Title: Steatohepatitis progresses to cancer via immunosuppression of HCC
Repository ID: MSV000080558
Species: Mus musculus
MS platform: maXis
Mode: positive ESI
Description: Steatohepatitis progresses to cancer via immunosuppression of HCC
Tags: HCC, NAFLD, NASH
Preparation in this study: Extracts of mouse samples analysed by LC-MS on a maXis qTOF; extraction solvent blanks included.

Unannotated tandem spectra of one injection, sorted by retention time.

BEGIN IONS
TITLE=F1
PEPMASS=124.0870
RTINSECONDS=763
124.0874 999
83.0588 10
END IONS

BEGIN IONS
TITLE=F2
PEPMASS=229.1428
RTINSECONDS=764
229.1420 999
183.9641 133
201.1084 117
85.1043 103
181.9679 77
119.9752 73
169.0896 67
213.1133 67
189.1080 50
END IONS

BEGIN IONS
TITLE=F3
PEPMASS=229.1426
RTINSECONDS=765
229.1427 999
186.9755 79
END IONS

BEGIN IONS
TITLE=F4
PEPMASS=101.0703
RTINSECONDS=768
101.0696 999
84.0783 56
END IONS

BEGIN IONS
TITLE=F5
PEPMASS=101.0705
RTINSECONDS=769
101.0706 999
79.9960 80
84.9991 73
END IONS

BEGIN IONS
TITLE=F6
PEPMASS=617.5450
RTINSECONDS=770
615.5341 999
617.5503 960
614.5163 123
473.3722 74
473.4043 60
308.9954 55
191.1457 52
193.1628 52
428.4172 52
516.4100 52
81.0687 51
303.2975 51
573.5157 51
137.1347 49
END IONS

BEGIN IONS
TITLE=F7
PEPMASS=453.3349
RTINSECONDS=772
187.0388 999
453.3336 570
421.2254 173
138.1300 150
451.2529 128
338.0267 114
441.2032 114
188.0377 105
292.2099 96
133.9722 82
354.2261 78
443.2430 73
291.1559 59
450.3297 59
END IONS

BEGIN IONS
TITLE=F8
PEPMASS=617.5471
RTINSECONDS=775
617.5460 999
615.5324 896
574.5235 130
223.1285 90
573.4260 84
575.5454 76
418.3905 73
224.1694 71
614.4966 71
83.0834 69
175.1299 69
523.3148 69
615.3741 69
137.1331 65
END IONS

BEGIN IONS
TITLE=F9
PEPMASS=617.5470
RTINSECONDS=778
617.5478 999
615.5334 529
264.2384 102
529.4820 85
245.2196 82
177.1658 74
613.5295 74
264.2777 61
614.4329 61
183.1350 56
615.4659 56
189.8524 54
472.4055 54
614.5196 54
END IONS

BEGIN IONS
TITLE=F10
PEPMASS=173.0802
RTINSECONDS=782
173.0798 999
130.0582 101
142.9307 45
END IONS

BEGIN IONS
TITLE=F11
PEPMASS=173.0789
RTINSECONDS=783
173.0806 999
130.0600 145
148.0702 72
END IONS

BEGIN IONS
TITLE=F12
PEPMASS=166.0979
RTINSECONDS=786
166.1005 999
124.0854 305
148.0883 159
126.0824 152
84.0429 88
107.0876 78
125.0934 55
83.0569 52
END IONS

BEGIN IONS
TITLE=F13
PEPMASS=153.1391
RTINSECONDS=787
153.1401 999
110.0710 97
END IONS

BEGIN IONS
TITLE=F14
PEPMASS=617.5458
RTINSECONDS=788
617.5462 999
615.5284 248
614.5175 78
573.5209 65
209.2004 53
333.2798 47
311.3027 46
615.5871 45
390.7876 42
264.2683 39
317.3221 39
267.1736 37
253.0729 35
307.2527 35
END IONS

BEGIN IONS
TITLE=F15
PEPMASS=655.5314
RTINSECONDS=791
655.5248 999
652.1935 80
653.4992 66
512.2480 50
653.5410 45
318.2304 39
402.3854 34
351.2449 32
408.2141 31
652.3959 31
281.2596 29
297.2759 29
577.3184 27
613.3385 27
END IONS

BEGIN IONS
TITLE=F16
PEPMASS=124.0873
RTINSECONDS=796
124.0866 999
124.0357 259
123.0889 107
123.9665 68
124.0615 42
END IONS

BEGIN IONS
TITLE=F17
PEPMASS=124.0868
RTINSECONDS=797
124.0863 999
78.0306 24
END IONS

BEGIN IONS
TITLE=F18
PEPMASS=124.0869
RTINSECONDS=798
124.0866 999
124.0391 171
123.0914 157
123.9647 24
END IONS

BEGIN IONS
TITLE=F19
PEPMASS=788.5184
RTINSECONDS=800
184.0740 999
788.5145 669
647.4974 437
784.8774 238
649.5220 138
785.4922 128
651.5349 124
625.5078 120
164.0074 106
731.4603 98
650.5117 96
185.0745 88
463.2204 88
786.5065 83
END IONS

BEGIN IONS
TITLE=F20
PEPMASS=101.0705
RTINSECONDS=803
101.0709 999
100.0754 150
100.1118 72
99.5872 36
END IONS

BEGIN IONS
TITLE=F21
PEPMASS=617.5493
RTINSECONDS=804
617.5543 999
615.5317 490
615.5759 273
546.4861 231
573.5261 217
574.5294 159
614.5144 159
223.1334 111
527.4639 97
147.1148 92
127.1092 89
525.4597 89
234.2254 83
615.4453 81
END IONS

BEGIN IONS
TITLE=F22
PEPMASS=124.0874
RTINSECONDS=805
124.0872 999
83.0578 25
END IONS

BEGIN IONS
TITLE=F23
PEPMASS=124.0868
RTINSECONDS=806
124.0873 999
86.1045 29
END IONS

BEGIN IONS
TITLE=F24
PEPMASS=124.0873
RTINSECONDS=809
124.0876 999
83.0572 13
END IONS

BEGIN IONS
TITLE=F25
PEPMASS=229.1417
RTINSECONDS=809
229.1407 999
163.9665 165
129.9724 136
145.9615 121
156.0704 118
187.1224 118
181.9753 110
183.0904 103
189.1102 88
142.9883 84
END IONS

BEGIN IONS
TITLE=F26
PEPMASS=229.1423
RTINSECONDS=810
229.1458 999
185.1310 116
145.9559 109
181.9781 94
171.1003 64
186.9492 64
189.1116 60
END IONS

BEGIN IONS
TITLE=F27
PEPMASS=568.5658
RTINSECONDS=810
568.5631 999
282.2810 885
565.5768 426
300.2923 397
566.5716 392
310.3184 370
312.3206 177
327.3445 152
299.3151 138
313.3293 97
526.4901 92
558.4375 87
102.0728 82
281.2991 73
END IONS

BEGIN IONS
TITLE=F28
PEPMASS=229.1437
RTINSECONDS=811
229.1433 999
186.9737 153
173.0699 78
150.0626 69
145.9509 66
189.0339 63
163.9646 60
END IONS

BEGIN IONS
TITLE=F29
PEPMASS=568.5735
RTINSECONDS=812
568.5670 999
310.3098 342
565.5710 285
282.2809 234
283.2859 175
300.2903 145
566.5596 125
311.3200 109
328.3196 109
302.2980 92
507.4659 85
299.3078 83
327.3376 75
301.2913 68
END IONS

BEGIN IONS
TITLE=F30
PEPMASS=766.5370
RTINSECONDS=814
625.5189 999
766.5331 655
626.5239 538
184.0745 530
763.5121 334
727.4628 293
339.2912 210
627.5157 176
622.4876 142
164.0106 121
764.5393 107
247.2470 99
341.2997 93
764.6777 91
END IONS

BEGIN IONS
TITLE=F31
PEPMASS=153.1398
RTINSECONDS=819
153.1376 999
111.0757 61
END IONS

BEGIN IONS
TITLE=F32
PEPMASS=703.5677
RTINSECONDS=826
184.0742 999
637.4998 79
185.0797 70
339.2959 59
132.1066 40
184.0512 40
266.1840 40
701.6065 40
END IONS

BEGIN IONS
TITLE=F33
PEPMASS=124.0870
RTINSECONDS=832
124.0870 999
96.0475 20
END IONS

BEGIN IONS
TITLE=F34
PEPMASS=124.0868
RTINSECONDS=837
124.0871 999
83.0624 22
END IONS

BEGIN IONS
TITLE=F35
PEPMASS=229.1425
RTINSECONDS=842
229.1414 999
119.9798 118
189.1144 118
184.8876 87
181.9841 78
130.0880 68
186.9832 68
204.9927 68
157.0776 65
156.0840 50
END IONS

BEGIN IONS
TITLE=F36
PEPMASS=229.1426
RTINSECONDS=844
229.1429 999
142.9920 168
189.1127 142
90.9769 103
134.9651 92
END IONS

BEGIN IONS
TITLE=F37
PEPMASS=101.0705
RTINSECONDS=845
101.0698 999
100.0764 131
END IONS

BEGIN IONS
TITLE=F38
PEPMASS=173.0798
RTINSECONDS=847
173.0815 999
145.0678 122
99.1047 41
END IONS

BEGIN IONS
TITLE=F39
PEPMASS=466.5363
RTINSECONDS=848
466.5380 999
339.2876 29
398.2373 29
120.9632 28
463.3393 21
359.2902 19
257.2509 18
213.0734 16
END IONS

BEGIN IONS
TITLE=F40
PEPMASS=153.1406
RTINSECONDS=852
153.1407 999
95.0640 124
END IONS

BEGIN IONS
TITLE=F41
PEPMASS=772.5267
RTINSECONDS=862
772.5353 999
769.4963 185
729.4778 172
631.5092 168
769.5764 155
164.0046 145
649.5167 128
730.4863 128
770.4971 122
768.5391 103
120.9637 97
770.5558 67
195.0038 65
446.3038 65
END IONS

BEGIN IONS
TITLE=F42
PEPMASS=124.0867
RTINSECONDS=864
124.0875 999
83.0602 22
END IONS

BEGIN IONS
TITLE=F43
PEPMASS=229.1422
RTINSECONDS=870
229.1401 999
189.1155 162
148.0897 125
184.1213 107
204.9969 92
164.9689 79
166.9989 79
120.9762 70
163.9644 64
142.9931 61
158.9572 55
144.0796 52
211.1261 49
213.1435 43
END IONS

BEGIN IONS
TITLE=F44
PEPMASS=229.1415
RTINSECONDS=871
229.1429 999
186.9840 195
197.0954 108
119.0664 90
198.1141 78
188.0563 75
149.0692 69
163.9637 57
131.0723 54
END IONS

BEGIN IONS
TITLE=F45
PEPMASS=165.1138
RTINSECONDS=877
165.1121 999
124.0882 211
149.0863 198
125.0888 146
148.0922 130
120.0813 102
123.0885 94
83.0589 73
93.0577 70
147.0924 65
108.0576 63
END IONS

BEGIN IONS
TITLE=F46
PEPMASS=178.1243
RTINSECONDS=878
178.1233 999
119.0484 124
137.1111 63
160.0781 52
92.0586 30
137.0919 30
135.0941 28
162.0882 28
146.0737 24
END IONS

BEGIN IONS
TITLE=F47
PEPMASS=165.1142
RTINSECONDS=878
165.1157 999
124.0907 328
148.0881 193
125.0823 116
107.0612 81
84.0748 70
149.0898 65
140.1043 46
END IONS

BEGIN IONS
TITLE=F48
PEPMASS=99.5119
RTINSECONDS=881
97.0104 999
88.0035 546
78.9975 290
89.0015 290
91.0087 130
98.0069 118
74.9347 94
82.9365 61
93.9448 57
END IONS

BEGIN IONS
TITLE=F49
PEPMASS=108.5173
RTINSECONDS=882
98.0138 999
87.0044 811
96.0082 537
77.9960 389
95.0157 302
105.0134 221
106.0139 221
74.9966 181
86.0033 174
99.9480 161
END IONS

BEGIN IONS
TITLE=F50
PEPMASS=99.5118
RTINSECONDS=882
97.0086 999
88.0039 640
87.0054 185
98.0069 158
78.9973 89
90.9466 70
77.9957 66
89.0000 44
96.0098 44
79.9945 40
END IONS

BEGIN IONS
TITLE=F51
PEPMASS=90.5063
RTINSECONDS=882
87.0032 999
88.0041 984
88.0234 264
79.0133 138
78.9971 100
89.0005 76
84.9463 62
END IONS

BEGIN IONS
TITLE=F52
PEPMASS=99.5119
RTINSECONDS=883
97.0091 999
88.0037 506
87.0031 341
98.0074 210
89.0022 166
96.0074 155
88.0224 115
78.9982 103
74.9365 88
77.9993 77
94.1089 67
92.9908 44
83.9946 40
97.9789 40
END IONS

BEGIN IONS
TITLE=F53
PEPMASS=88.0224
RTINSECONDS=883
77.9982 999
85.0069 530
86.0061 530
74.9362 393
END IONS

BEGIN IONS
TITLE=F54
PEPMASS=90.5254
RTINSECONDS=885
87.0029 999
88.0046 435
88.0216 360
79.0173 205
89.0016 67
78.0026 52
86.9820 50
79.9961 45
END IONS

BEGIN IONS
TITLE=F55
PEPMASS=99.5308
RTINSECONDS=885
87.0045 999
97.0091 995
88.0035 643
88.0225 485
98.0067 294
90.9485 250
77.9975 246
96.0096 242
89.0005 202
91.0065 151
78.9986 110
92.9472 103
86.9761 99
END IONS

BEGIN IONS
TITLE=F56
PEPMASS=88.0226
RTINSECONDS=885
86.0051 999
77.9965 910
88.0229 500
86.0239 426
END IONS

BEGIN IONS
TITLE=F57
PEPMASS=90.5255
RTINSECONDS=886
88.0212 999
87.0030 997
88.0045 214
79.0178 198
86.0167 100
87.0648 61
END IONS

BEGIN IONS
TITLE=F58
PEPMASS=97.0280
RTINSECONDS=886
95.0131 999
87.0028 508
85.0056 491
77.9996 368
END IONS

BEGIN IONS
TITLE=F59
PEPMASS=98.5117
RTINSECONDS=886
87.0046 999
96.0091 732
88.0030 663
97.0090 409
95.0152 181
86.0041 103
END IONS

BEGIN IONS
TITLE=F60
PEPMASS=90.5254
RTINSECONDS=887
87.0037 999
88.0226 248
77.9968 110
79.0172 102
88.0031 72
78.9971 41
END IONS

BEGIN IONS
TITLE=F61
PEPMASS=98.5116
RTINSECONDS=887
96.0081 999
87.0026 994
97.0081 235
90.9459 128
86.0051 126
88.0179 90
90.0051 90
88.0020 87
91.9471 82
81.9318 79
90.0420 79
93.0019 71
END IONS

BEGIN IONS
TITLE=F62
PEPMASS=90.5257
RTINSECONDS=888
87.0039 999
77.9989 157
88.0230 128
79.0166 78
82.9963 64
88.0041 62
END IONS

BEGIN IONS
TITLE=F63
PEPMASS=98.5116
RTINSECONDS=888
87.0031 999
96.0086 849
90.9470 87
97.0096 71
86.0044 66
95.0094 60
89.0120 57
88.0045 56
77.9978 54
86.0263 41
END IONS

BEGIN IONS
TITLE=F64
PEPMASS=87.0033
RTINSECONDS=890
84.0143 999
87.0039 193
END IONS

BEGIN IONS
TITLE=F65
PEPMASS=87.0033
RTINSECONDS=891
84.0142 999
87.0041 397
75.0080 339
83.0736 117
END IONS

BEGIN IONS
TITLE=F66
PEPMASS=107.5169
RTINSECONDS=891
93.0210 999
86.0054 655
84.0128 591
95.0099 412
102.0266 280
100.9910 156
94.0095 132
86.9996 124
105.0298 116
105.9542 104
75.0091 88
98.0179 88
88.9535 80
END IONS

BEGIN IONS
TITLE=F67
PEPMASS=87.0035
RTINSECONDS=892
84.0150 999
76.9980 374
77.9975 270
END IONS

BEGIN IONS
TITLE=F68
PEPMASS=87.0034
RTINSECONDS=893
84.0146 999
84.0370 375
75.0096 301
87.0052 242
82.9781 147
END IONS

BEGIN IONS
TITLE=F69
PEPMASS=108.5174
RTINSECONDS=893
87.0034 999
96.0094 428
105.0140 71
86.0055 62
77.9970 59
90.9476 42
END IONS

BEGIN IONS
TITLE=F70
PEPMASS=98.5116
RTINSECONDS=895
87.0029 999
96.0090 634
97.0095 142
77.9973 137
95.0110 81
86.0064 41
END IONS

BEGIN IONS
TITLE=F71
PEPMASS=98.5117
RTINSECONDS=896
87.0029 999
96.0094 741
77.9968 114
86.0055 103
END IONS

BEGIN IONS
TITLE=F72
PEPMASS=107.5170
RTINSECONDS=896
93.0194 999
86.0058 349
84.0160 322
95.0138 175
102.0284 137
75.0132 110
105.0132 91
76.9998 86
97.0107 86
97.9498 62
87.0948 56
89.9321 46
END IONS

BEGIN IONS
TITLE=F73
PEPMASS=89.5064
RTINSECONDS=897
87.0040 999
77.9977 135
86.0062 97
END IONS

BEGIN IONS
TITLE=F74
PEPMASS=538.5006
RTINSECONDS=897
510.0067 999
498.4979 302
95.0101 169
510.5036 153
519.0031 138
500.9952 120
499.0044 113
354.9657 98
363.8900 93
507.4972 82
518.9535 80
442.4784 75
471.6643 75
489.9861 75
END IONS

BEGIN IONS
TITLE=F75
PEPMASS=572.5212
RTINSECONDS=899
526.5092 999
527.0120 422
540.5137 197
543.4889 186
187.9998 178
529.0065 120
565.9614 103
164.9812 88
551.5059 88
512.3973 84
385.3797 81
453.9516 81
503.0016 79
547.5326 79
END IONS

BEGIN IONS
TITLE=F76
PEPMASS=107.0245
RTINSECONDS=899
87.0027 999
90.9477 301
96.0104 186
86.0058 184
99.9456 127
93.0194 112
84.0145 74
81.9377 53
82.9353 53
100.9468 49
88.9501 45
93.0561 45
END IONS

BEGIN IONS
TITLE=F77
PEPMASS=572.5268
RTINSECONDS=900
526.5091 999
527.0176 189
188.0002 109
536.2487 94
149.0125 89
539.4985 88
543.5123 82
572.5347 61
526.3702 57
131.0012 55
387.2552 55
473.1087 54
530.5104 54
540.5062 54
END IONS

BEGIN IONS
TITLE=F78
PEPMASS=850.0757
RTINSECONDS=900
808.0031 999
431.9440 195
675.9778 181
543.9585 167
245.9400 125
676.9769 118
411.9392 116
319.9388 102
440.4052 97
695.9930 97
563.9697 90
451.9571 88
808.9966 88
688.9611 86
END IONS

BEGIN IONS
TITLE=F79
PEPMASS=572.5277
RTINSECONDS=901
526.5083 999
527.0089 407
539.4965 192
188.0034 155
543.4991 155
543.9936 99
130.9972 95
149.0163 91
535.5073 91
543.0157 85
95.0118 81
570.7348 79
475.3494 74
532.1797 72
END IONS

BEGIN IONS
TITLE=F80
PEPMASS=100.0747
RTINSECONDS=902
87.0022 999
96.0085 308
77.9970 197
90.9468 158
97.0070 70
89.0014 62
98.0073 52
100.0762 50
97.0290 47
74.9371 45
END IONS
